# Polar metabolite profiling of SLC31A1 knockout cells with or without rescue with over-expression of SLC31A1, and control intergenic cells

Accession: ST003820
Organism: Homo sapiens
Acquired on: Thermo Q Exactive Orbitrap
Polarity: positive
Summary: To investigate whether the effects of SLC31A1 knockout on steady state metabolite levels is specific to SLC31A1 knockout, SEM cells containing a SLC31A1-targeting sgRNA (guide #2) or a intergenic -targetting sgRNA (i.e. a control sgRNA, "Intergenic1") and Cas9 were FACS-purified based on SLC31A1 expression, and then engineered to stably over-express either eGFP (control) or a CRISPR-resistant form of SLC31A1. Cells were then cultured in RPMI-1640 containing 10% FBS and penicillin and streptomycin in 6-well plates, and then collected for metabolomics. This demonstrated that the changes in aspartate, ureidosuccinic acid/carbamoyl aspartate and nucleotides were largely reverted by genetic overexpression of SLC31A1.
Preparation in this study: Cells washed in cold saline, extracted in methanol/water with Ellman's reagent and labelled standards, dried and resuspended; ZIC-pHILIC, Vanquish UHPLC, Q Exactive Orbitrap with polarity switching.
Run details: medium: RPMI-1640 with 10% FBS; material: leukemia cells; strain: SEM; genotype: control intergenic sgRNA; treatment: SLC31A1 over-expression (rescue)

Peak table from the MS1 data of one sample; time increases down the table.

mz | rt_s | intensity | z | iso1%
119.082 | 14 | 3.4e6 | - | -
103.955 | 16 | 3.9e5 | - | -
233.915 | 17 | 1.1e6 | - | -
235.913 | 17 | 1.1e6 | - | -
237.911 | 17 | 2.4e5 | - | -
119.081 | 38 | 2.1e6 | - | -
86.079 | 38 | 6.6e5 | - | -
86.084 | 38 | 5.5e5 | - | -
158.092 | 41 | 3.3e6 | - | -
138.102 | 41 | 3.3e6 | - | -
99.055 | 41 | 3.3e6 | - | -
116.082 | 41 | 3.3e6 | - | -
102.066 | 41 | 3.2e6 | - | -
183.087 | 41 | 3.2e6 | - | -
208.119 | 41 | 3.1e6 | - | -
150.102 | 41 | 3.1e6 | - | -
168.077 | 41 | 3.1e6 | - | -
209.103 | 41 | 3.0e6 | - | -
144.077 | 41 | 3.0e6 | - | -
142.061 | 41 | 3.0e6 | - | -
175.098 | 41 | 3.0e6 | - | -
123.066 | 41 | 2.9e6 | - | -
182.092 | 41 | 2.9e6 | - | -
220.119 | 41 | 2.8e6 | - | -
206.104 | 41 | 2.8e6 | - | -
195.088 | 41 | 2.8e6 | - | -
144.113 | 41 | 2.7e6 | - | -
164.093 | 41 | 2.7e6 | - | -
87.092 | 41 | 2.7e6 | - | -
178.109 | 41 | 2.7e6 | - | -
184.108 | 41 | 2.7e6 | - | -
153.113 | 41 | 2.7e6 | - | -
148.087 | 41 | 2.6e6 | - | -
129.066 | 41 | 2.5e6 | - | -
143.081 | 41 | 2.5e6 | - | -
211.119 | 41 | 2.5e6 | - | -
177.113 | 41 | 2.5e6 | - | -
111.055 | 41 | 2.5e6 | - | -
191.093 | 41 | 2.3e6 | - | -
164.082 | 41 | 2.3e6 | - | -
